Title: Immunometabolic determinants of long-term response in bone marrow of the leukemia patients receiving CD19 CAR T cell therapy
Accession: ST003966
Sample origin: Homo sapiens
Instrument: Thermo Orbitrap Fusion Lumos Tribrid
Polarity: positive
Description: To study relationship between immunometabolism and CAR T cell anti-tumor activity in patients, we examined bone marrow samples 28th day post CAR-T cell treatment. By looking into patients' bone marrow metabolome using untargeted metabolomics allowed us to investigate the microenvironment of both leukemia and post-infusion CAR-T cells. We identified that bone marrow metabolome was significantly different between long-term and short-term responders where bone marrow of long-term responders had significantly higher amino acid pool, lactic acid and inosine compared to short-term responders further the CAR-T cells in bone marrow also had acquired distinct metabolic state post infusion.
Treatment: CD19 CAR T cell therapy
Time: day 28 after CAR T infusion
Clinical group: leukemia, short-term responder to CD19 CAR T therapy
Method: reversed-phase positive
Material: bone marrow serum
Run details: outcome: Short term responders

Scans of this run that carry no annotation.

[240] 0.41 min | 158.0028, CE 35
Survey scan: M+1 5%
>25% at m/z 78.9967 / 97.0072 / 106.9916.
<25% at m/z 60.9862 / 125.0021 / 54.9467 / 80.9447 / 70.9415 / 111.9679 / 116.9658 / 55.9342 / 98.9552 / 72.9370 / 63.0019.

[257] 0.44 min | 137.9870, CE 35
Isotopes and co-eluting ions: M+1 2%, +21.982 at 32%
>25% at m/z 78.9494 / 114.9705.
<25% at m/z 96.9600 / 137.9865 / 81.0696 / 95.0851.

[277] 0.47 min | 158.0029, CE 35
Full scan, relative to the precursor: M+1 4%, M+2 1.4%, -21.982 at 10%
>25% at m/z 78.9967 / 97.0072 / 106.9915 / 60.9862.
<25% at m/z 125.0020 / 54.9466 / 111.9679 / 70.9415 / 80.9447 / 116.9658 / 55.9341 / 63.0018 / 79.9486 / 98.9552.

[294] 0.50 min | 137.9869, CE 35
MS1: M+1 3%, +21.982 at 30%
>25% at m/z 78.9494 / 114.9705.
<25% at m/z 96.9599 / 137.9863 / 81.0695 / 55.9342.

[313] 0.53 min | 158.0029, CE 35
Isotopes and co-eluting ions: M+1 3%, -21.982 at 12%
>25% at m/z 78.9967 / 97.0072 / 106.9915.
<25% at m/z 125.0021 / 60.9862 / 54.9466 / 80.9447 / 111.9679 / 70.9415 / 55.9341 / 116.9658 / 98.9552 / 72.9370 / 41.0385.

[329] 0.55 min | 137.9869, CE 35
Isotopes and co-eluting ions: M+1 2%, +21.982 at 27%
>25% at m/z 78.9494 / 114.9705.
<25% at m/z 96.9599 / 137.9865 / 81.0696 / 95.0852.

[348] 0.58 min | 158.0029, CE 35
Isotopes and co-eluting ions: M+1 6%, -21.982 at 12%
>25% at m/z 78.9967 / 97.0072 / 106.9915.
<25% at m/z 60.9862 / 125.0020 / 54.9466 / 111.9679 / 70.9415 / 80.9447 / 116.9657 / 55.9341 / 72.9369 / 88.9520 / 63.0018.

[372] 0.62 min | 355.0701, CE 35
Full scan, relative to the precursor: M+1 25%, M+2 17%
>25% at m/z 73.0465 / 91.0570.
<25% at m/z 74.0461 / 92.0566 / 286.0094 / 74.0499 / 92.0603 / 269.9781 / 285.0091 / 61.0102 / 268.9784.

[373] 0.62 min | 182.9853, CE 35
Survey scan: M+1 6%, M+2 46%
>25% at m/z 113.9633 / 56.9420 / 72.9369.
<25% at m/z 90.9474 / 97.9684 / 141.9582 / 131.9738 / 43.0177 / 80.9448 / 74.9524.

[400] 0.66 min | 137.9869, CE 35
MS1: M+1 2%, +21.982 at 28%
>25% at m/z 114.9704 / 78.9494.
<25% at m/z 96.9599 / 137.9864 / 81.0695 / 95.0851 / 55.9341.

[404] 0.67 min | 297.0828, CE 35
>25% at m/z 73.0465 / 91.0570 / 281.0501.
<25% at m/z 266.9986 / 283.0294 / 225.0422 / 150.1662 / 277.8700.

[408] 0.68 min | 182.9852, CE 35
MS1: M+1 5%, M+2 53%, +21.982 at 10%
>25% at m/z 113.9633 / 56.9420 / 72.9368.
<25% at m/z 90.9473 / 97.9684 / 131.9738 / 141.9580 / 43.0177 / 55.9341 / 74.9524 / 80.9447.

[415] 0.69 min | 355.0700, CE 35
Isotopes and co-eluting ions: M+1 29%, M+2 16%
>25% at m/z 73.0467 / 91.0573.
<25% at m/z 74.0462 / 92.0568 / 286.0096 / 74.0500 / 92.0606 / 269.9788 / 285.0094 / 268.9773 / 75.0259 / 62.9897 / 61.0104 / 218.1271.

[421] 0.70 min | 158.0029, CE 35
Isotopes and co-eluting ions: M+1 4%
>25% at m/z 78.9967 / 97.0072 / 106.9915 / 60.9862.
<25% at m/z 125.0020 / 54.9466 / 111.9679 / 80.9446 / 70.9414 / 116.9658 / 55.9342 / 79.9484 / 72.9368 / 88.9520.

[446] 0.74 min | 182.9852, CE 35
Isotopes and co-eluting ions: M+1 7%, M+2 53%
>25% at m/z 113.9632 / 56.9420 / 72.9368.
<25% at m/z 90.9473 / 131.9738 / 141.9582 / 97.9683 / 80.9447 / 74.9525 / 43.0176.

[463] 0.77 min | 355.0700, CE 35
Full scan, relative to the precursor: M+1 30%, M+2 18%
>25% at m/z 73.0465 / 91.0570.
<25% at m/z 286.0090 / 74.0460 / 74.0499 / 92.0565 / 285.0092 / 92.0604 / 269.9786 / 268.9794 / 74.0522 / 61.0104 / 75.0259 / 93.0537.

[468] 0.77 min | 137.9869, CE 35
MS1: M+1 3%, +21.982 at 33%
>25% at m/z 78.9494 / 114.9704.
<25% at m/z 96.9599 / 137.9863 / 81.0695 / 55.9341 / 95.0852.

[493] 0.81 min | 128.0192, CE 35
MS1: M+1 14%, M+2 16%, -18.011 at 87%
>25% at m/z 88.9899 / 102.0215 / 107.0005 / 70.9794 / 84.0110.
<25% at m/z 112.0058 / 120.0320 / 42.9846 / 84.0804 / 70.9415 / 125.0110.

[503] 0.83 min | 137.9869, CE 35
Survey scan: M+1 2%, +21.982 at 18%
>25% at m/z 78.9494 / 114.9704.
<25% at m/z 96.9599 / 137.9864 / 81.0695.

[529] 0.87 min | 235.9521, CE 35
>25% at m/z 86.0961.
<25% at m/z 87.0994 / 84.9594 / 212.9353 / 58.0649 / 184.9404 / 174.9563.

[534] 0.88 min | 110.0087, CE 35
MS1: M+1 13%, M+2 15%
>25% at m/z 56.9646 / 41.0385 / 42.0337 / 95.0601 / 55.0539 / 68.0493.

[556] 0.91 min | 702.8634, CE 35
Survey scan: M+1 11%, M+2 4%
>25% at m/z 226.9514 / 90.9765 / 158.9639 / 362.9258.
<25% at m/z 430.9130 / 294.9387.

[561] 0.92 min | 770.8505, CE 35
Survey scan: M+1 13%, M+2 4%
>25% at m/z 226.9513 / 90.9765 / 158.9639 / 430.9129 / 362.9258.
<25% at m/z 498.9002.

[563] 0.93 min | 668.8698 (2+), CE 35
>25% at m/z 226.9514 / 158.9639 / 362.9259 / 430.9132.
<25% at m/z 90.9765 / 566.8876 / 498.9006 / 702.8619 / 634.8751 / 294.9388 / 770.8491.

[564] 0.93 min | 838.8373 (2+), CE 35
>25% at m/z 226.9513 / 430.9131 / 362.9258.
<25% at m/z 158.9639 / 566.8876 / 498.9005 / 634.8748 / 702.8620 / 294.9389.

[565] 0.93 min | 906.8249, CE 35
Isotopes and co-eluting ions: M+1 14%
>25% at m/z 226.9514 / 430.9131 / 90.9765 / 158.9639 / 362.9258.
<25% at m/z 498.9003 / 566.8874.

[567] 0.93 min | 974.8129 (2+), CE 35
>25% at m/z 226.9513 / 430.9129 / 362.9258 / 566.8875.
<25% at m/z 158.9638 / 634.8746 / 702.8615 / 498.9003 / 770.8483 / 294.9388 / 838.8352 / 906.8226 / 1042.7963.

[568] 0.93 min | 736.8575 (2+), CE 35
>25% at m/z 226.9515 / 362.9260 / 430.9135 / 158.9639.
<25% at m/z 566.8880 / 702.8627 / 498.9008 / 634.8755 / 770.8494 / 838.8370 / 294.9390.

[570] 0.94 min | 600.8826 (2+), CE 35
>25% at m/z 226.9509 / 158.9635 / 90.9762 / 430.9127.
<25% at m/z 362.9254 / 498.9000 / 566.8873 / 634.8745 / 294.9383.

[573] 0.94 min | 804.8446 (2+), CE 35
>25% at m/z 226.9515 / 430.9135 / 362.9261 / 158.9639.
<25% at m/z 702.8625 / 566.8881 / 498.9009 / 770.8498 / 838.8369 / 634.8755 / 906.8243 / 294.9391.

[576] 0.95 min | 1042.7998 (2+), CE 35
>25% at m/z 226.9512 / 362.9258 / 430.9131.
<25% at m/z 158.9637 / 702.8622 / 634.8752 / 566.8878 / 498.9006 / 770.8491 / 838.8363 / 1042.7974 / 906.8234 / 294.9388 / 1110.7838.

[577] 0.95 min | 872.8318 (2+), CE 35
>25% at m/z 226.9513 / 430.9132 / 362.9258 / 158.9638.
<25% at m/z 566.8878 / 498.9006 / 838.8363 / 702.8620 / 770.8491 / 634.8752 / 906.8234 / 974.8101 / 1042.7980 / 294.9389.

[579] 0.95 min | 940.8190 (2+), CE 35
>25% at m/z 226.9514 / 430.9134 / 362.9260 / 158.9638.
<25% at m/z 566.8881 / 498.9009 / 702.8627 / 634.8755 / 770.8496 / 906.8237 / 838.8369 / 1042.7979 / 974.8107 / 1110.7854.

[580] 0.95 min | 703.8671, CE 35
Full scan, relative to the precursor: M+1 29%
>25% at m/z 226.9515 / 90.9765 / 158.9639 / 227.9550 / 362.9258.
<25% at m/z 431.9167 / 363.9294 / 430.9134 / 159.9673 / 91.9799.

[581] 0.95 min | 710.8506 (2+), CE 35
>25% at m/z 226.9514 / 242.9253 / 430.9131 / 362.9259 / 158.9639.
<25% at m/z 378.8997 / 446.8871 / 566.8876 / 498.9007 / 634.8751 / 702.8616 / 174.9379 / 770.8486 / 106.9504.

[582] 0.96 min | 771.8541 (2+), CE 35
>25% at m/z 226.9509 / 158.9635 / 430.9125 / 227.9544 / 362.9254.
<25% at m/z 431.9161 / 363.9289 / 499.9036 / 498.9002 / 566.8872 / 567.8907 / 178.2859 / 159.9669 / 702.8611.

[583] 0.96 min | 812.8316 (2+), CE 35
>25% at m/z 226.9514 / 242.9252 / 430.9131 / 362.9259 / 158.9639.
<25% at m/z 446.8872 / 702.8619 / 378.8997 / 498.9005 / 770.8488 / 566.8878 / 838.8359 / 634.8749 / 174.9378.

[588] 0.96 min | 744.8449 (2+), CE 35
>25% at m/z 226.9514 / 242.9252 / 430.9131 / 362.9258 / 158.9638.
<25% at m/z 378.8997 / 446.8870 / 200.9520 / 566.8876 / 702.8618 / 770.8485 / 498.9004 / 634.8750 / 174.9378.

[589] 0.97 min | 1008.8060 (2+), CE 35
>25% at m/z 226.9514 / 430.9134 / 362.9260.
<25% at m/z 158.9638 / 566.8881 / 498.9008 / 702.8625 / 634.8755 / 770.8499 / 1110.7847 / 838.8368 / 906.8240 / 1042.7983 / 974.8112.

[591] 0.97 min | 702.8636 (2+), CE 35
>25% at m/z 226.9515 / 430.9133 / 362.9260 / 158.9639.
<25% at m/z 498.9005 / 294.9390 / 566.8878.

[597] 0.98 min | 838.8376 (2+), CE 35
>25% at m/z 226.9514 / 430.9130 / 362.9258 / 158.9638.
<25% at m/z 566.8875 / 498.9004 / 634.8748 / 702.8615 / 294.9389.

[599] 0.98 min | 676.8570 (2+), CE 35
>25% at m/z 226.9514 / 242.9252 / 158.9639 / 362.9258 / 430.9132.
<25% at m/z 90.9765 / 378.8997 / 566.8876 / 446.8871 / 174.9379 / 498.9006 / 634.8752 / 200.9519 / 702.8620.

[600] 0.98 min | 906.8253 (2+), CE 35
>25% at m/z 226.9514 / 430.9131 / 362.9259 / 158.9638.
<25% at m/z 566.8876 / 498.9006 / 634.8748 / 702.8622 / 294.9388 / 770.8491.

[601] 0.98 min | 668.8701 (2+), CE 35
>25% at m/z 226.9514 / 158.9638 / 430.9130 / 362.9257.
<25% at m/z 90.9764 / 566.8875 / 498.9003 / 634.8748 / 702.8616 / 294.9389 / 770.8484 / 227.9548.

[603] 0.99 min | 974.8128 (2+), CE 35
>25% at m/z 226.9513 / 430.9129 / 362.9257 / 566.8874.
<25% at m/z 158.9637 / 634.8746 / 702.8615 / 498.9003 / 770.8484 / 294.9388 / 838.8356 / 906.8227 / 1110.7817.

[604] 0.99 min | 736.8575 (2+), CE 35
>25% at m/z 226.9514 / 430.9132 / 158.9639 / 362.9259.
<25% at m/z 566.8878 / 702.8619 / 498.9006 / 634.8751 / 770.8488 / 838.8361 / 294.9389 / 227.9546.

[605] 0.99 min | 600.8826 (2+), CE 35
>25% at m/z 226.9516 / 158.9639 / 90.9765.
<25% at m/z 362.9261 / 430.9135 / 566.8879 / 498.9008 / 634.8753 / 294.9389.

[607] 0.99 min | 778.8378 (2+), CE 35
>25% at m/z 226.9515 / 242.9253 / 430.9135 / 362.9261 / 158.9639.
<25% at m/z 378.8999 / 446.8876 / 702.8629 / 770.8500 / 566.8884 / 498.9010 / 634.8757 / 174.9379 / 838.8367.

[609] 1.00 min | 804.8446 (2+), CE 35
>25% at m/z 226.9513 / 430.9133 / 362.9259 / 158.9638.
<25% at m/z 702.8625 / 498.9007 / 566.8879 / 770.8492 / 634.8753 / 838.8366 / 906.8233 / 294.9390.

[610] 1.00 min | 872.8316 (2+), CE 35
>25% at m/z 226.9512 / 430.9129 / 362.9257 / 158.9637.
<25% at m/z 498.9004 / 566.8875 / 702.8615 / 770.8483 / 838.8349 / 634.8748 / 906.8226 / 974.8093 / 294.9388 / 178.2880.

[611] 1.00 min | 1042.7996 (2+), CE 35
>25% at m/z 226.9513 / 362.9258 / 430.9132.
<25% at m/z 702.8622 / 158.9637 / 634.8752 / 566.8878 / 498.9006 / 770.8491 / 838.8362 / 294.9388 / 1110.7841 / 1042.7972 / 974.8104.

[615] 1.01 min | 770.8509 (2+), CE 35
>25% at m/z 226.9515 / 430.9133 / 362.9260 / 158.9639.
<25% at m/z 498.9007 / 566.8878 / 294.9389.

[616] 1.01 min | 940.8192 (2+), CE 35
>25% at m/z 226.9515 / 430.9132 / 362.9259.
<25% at m/z 158.9639 / 566.8878 / 498.9006 / 702.8622 / 634.8751 / 838.8353 / 906.8234 / 770.8489 / 1042.7959 / 974.8098 / 1110.7831.

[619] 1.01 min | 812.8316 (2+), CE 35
>25% at m/z 226.9515 / 242.9253 / 430.9133 / 362.9260 / 158.9639.
<25% at m/z 378.8999 / 446.8871 / 498.9005 / 702.8622 / 566.8876 / 770.8492 / 634.8746 / 838.8363 / 174.9379.

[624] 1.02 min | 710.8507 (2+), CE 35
>25% at m/z 226.9514 / 242.9252 / 234.8938 / 438.8562 / 370.8686 / 158.9636 / 362.9261 / 430.9134.
<25% at m/z 98.9186 / 178.2917 / 446.8875 / 174.9378 / 378.8996 / 218.9194.

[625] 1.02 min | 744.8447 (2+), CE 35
>25% at m/z 226.9514 / 242.9252 / 218.9197 / 158.9637 / 216.9224.
<25% at m/z 362.9265 / 430.9138 / 200.0403 / 149.6127 / 200.9519 / 219.0825 / 149.6233 / 540.7971 / 404.8222.

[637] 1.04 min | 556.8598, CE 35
>25% at m/z 207.0138 / 191.0399 / 80.9475.
<25% at m/z 82.9446 / 150.0137 / 258.8175 / 196.8643 / 256.8206 / 96.9216 / 140.9032 / 87.0708 / 382.8810 / 147.8750 / 177.0254.

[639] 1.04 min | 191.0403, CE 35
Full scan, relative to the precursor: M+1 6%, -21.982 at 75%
>25% at m/z 191.0400 / 62.9815.
<25% at m/z 173.0295 / 178.2909 / 58.6863 / 99.3231 / 66.7606 / 148.4528 / 40.5644 / 155.6426 / 129.3769 / 62.3621 / 52.6714 / 108.2569.

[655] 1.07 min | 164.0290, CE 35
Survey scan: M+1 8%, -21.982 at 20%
>25% at m/z 60.0806 / 62.9816 / 43.0177 / 139.1770 / 44.0592.

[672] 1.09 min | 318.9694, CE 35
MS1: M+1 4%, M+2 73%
>25% at m/z 80.9476 / 203.0524.
<25% at m/z 138.9062 / 82.9446.

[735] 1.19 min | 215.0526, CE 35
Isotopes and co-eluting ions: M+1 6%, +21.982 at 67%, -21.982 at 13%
>25% at m/z 96.9214 / 93.0572 / 81.0696 / 67.0540 / 215.0523 / 93.0696 / 146.8689 / 80.9477 / 69.0696 / 95.0853 / 93.9812 / 68.8842 / 93.9848 / 99.1164.

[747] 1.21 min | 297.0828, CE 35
>25% at m/z 73.0465 / 91.0570 / 283.0302 / 266.9985 / 281.0503.
<25% at m/z 225.0422 / 82.9446 / 254.0901 / 114.8505 / 118.1386.

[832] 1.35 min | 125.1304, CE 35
>25% at m/z 61.0917.
<25% at m/z 61.0822 / 62.0885 / 60.0855.

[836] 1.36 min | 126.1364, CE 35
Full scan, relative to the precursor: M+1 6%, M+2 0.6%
>25% at m/z 80.1307 / 62.0979.
<25% at m/z 82.1373 / 81.1340 / 82.1311 / 62.0885 / 50.7257.

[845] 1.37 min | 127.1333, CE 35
>25% at m/z 63.0918 / 62.0884 / 62.0950.
<25% at m/z 42.0417 / 59.0730 / 61.0917 / 66.0898 / 43.0450 / 61.0776 / 65.0866 / 116.0699 / 44.0462.

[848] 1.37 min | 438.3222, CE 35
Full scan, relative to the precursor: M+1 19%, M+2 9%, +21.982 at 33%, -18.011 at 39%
>25% at m/z 313.1925 / 126.1361 / 331.2028 / 438.3213 / 285.1974.
<25% at m/z 269.2024 / 287.2133 / 176.0664 / 170.1000 / 178.0790 / 222.1574 / 62.0884 / 270.1864 / 161.0446.

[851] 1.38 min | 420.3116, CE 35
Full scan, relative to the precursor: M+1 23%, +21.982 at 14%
>25% at m/z 170.1002 / 206.1315 / 126.1363.
<25% at m/z 214.1816 / 295.2175 / 313.2278 / 72.0805 / 80.9475 / 252.1370 / 295.9749 / 313.1942 / 152.0605 / 262.0536 / 318.3192.

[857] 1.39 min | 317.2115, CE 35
>25% at m/z 170.1001.
<25% at m/z 72.0805.

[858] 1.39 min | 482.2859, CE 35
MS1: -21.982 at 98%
>25% at m/z 170.1001.
<25% at m/z 482.2863 / 268.0487 / 162.0499.

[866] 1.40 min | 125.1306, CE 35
>25% at m/z 79.1244 / 61.0916.
<25% at m/z 80.1307 / 62.0979 / 56.5849 / 44.6083 / 84.1388 / 92.7962 / 61.7089 / 58.4199 / 40.3208.

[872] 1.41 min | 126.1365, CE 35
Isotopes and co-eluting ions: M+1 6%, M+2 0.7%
>25% at m/z 62.0885 / 61.0916.
<25% at m/z 126.1360 / 42.0416 / 65.0865 / 48.0744 / 60.0743 / 58.0697 / 44.0462 / 49.0584.

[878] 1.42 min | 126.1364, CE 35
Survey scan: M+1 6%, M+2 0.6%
>25% at m/z 63.0918 / 62.0886 / 43.0177 / 121.0675 / 79.0540 / 62.9223 / 64.9579.

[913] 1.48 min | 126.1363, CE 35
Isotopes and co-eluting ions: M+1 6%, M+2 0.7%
>25% at m/z 62.0885 / 61.0917.
<25% at m/z 126.1361 / 42.0416 / 60.0744 / 65.0865 / 48.0744 / 84.9594 / 44.0462 / 69.0332 / 58.0697 / 49.0585.

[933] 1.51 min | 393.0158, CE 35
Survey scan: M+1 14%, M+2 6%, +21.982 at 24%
>25% at m/z 266.9837.
<25% at m/z 292.9993 / 248.9729 / 241.0045 / 243.0034.

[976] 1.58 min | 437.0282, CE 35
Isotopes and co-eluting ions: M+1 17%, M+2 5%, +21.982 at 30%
>25% at m/z 161.0221 / 187.0014 / 241.0229 / 233.0734 / 116.9658 / 185.9952 / 134.9993 / 230.0518 / 229.0454 / 259.0528 / 231.0580 / 205.0784.
<25% at m/z 255.0245 / 162.0283.

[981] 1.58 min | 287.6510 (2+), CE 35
>25% at m/z 84.0443 / 175.1189 / 72.0807 / 169.0607 / 331.2087 / 274.1873.
<25% at m/z 129.1021 / 194.6187 / 141.0658 / 87.0552 / 115.0501 / 388.2300 / 223.1297 / 70.0650.

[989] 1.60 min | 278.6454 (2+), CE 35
>25% at m/z 84.0441 / 175.1188 / 72.0805 / 169.0605 / 274.1874 / 129.1019 / 141.0656 / 87.0550.
<25% at m/z 331.2091 / 70.0649 / 115.0499 / 194.6187 / 388.2303 / 116.0704.

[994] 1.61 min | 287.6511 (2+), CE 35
>25% at m/z 84.0443 / 175.1189 / 72.0807 / 169.0606 / 331.2085.
<25% at m/z 274.1870 / 129.1021 / 388.2296 / 141.0657 / 194.6187 / 270.1784 / 87.0552 / 115.0501 / 102.0548.

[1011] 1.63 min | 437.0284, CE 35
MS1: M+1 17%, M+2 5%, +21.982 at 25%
>25% at m/z 161.0221 / 187.0015 / 116.9658 / 241.0229 / 233.0735 / 185.9951 / 230.0517 / 231.0579 / 259.0524 / 229.0455 / 134.9993 / 255.0244 / 205.0784.
<25% at m/z 277.0632.

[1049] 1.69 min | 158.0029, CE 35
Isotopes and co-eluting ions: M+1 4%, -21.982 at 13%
>25% at m/z 78.9967 / 97.0073 / 106.9916.
<25% at m/z 125.0021 / 60.9862 / 80.9447 / 116.9658 / 43.0177 / 98.9552 / 111.9681 / 70.9414 / 63.0019 / 58.0649 / 55.9343.

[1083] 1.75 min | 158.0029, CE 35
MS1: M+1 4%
>25% at m/z 78.9967 / 97.0072 / 106.9916.
<25% at m/z 125.0021 / 60.9862 / 80.9447 / 116.9657 / 54.9466 / 111.9679 / 70.9415 / 98.9551 / 56.9646 / 139.9815 / 95.0853.

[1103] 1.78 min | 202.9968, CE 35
>25% at m/z 80.9447 / 116.9658 / 57.0302 / 98.9553 / 172.9888 / 58.0364.
<25% at m/z 56.0239 / 171.9824 / 154.9785 / 173.9951 / 153.9722 / 56.9645 / 105.0483 / 155.9845.

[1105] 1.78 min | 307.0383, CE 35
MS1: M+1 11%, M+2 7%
>25% at m/z 172.9888 / 173.9951 / 202.9962 / 171.9825 / 116.9658 / 58.0364.
<25% at m/z 57.0302 / 201.9899 / 231.0243 / 80.9447 / 260.0252 / 200.9838 / 154.9783 / 259.0194.

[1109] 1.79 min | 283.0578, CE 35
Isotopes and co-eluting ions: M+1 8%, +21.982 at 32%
>25% at m/z 179.0164 / 56.9646 / 113.9939 / 178.0101 / 197.0270 / 161.0057 / 132.0045.
<25% at m/z 159.9995 / 177.0040 / 158.9931 / 150.0151 / 89.0595 / 196.0206 / 116.9660.

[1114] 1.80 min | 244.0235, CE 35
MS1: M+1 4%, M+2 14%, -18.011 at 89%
>25% at m/z 116.9658 / 80.9447 / 172.9889 / 173.9952 / 154.9783 / 98.9553 / 139.9817 / 171.9825 / 202.9963 / 58.0364 / 57.0302.
<25% at m/z 155.9846 / 153.9721 / 197.0110.

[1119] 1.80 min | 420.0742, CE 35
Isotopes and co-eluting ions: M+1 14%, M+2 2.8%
>25% at m/z 211.9914 / 148.9848 / 193.9809.
<25% at m/z 164.9797 / 149.9910 / 316.0328 / 120.9898 / 130.9742 / 102.9792 / 147.9785 / 101.9730 / 298.0222 / 210.9852 / 83.9624.

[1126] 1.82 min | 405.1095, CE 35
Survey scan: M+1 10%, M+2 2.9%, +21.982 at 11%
>25% at m/z 179.0161 / 161.0055 / 283.0572 / 197.0266.
<25% at m/z 178.0099 / 159.9992 / 56.9646 / 202.9964 / 253.9329 / 265.0469 / 158.9930 / 301.0682.

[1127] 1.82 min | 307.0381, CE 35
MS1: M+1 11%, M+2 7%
>25% at m/z 203.9974 / 174.9956 / 58.0364 / 173.9890 / 172.9889 / 173.9954 / 134.0375 / 202.9959 / 116.9658 / 80.9448 / 117.9659 / 172.9815.
<25% at m/z 81.9448 / 171.9826.

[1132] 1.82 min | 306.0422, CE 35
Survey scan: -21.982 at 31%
>25% at m/z 172.9888 / 173.9950 / 172.9988 / 202.9962 / 171.9825 / 171.9927 / 58.0364 / 202.0000 / 154.9781 / 116.9659.
<25% at m/z 57.0302 / 155.9848 / 115.9697 / 170.9864.

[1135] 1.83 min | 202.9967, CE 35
>25% at m/z 116.9658 / 80.9447 / 57.0302 / 172.9889.
<25% at m/z 58.0364 / 56.0239 / 98.9553 / 171.9825 / 173.9951 / 56.9646.

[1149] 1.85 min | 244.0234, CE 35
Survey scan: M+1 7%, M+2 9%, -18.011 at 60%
>25% at m/z 116.9658 / 80.9448 / 172.9889 / 173.9953 / 98.9553 / 154.9783 / 139.9816 / 202.9964 / 155.9846 / 171.9824 / 58.0364 / 57.0302.
<25% at m/z 153.9720 / 197.0117.
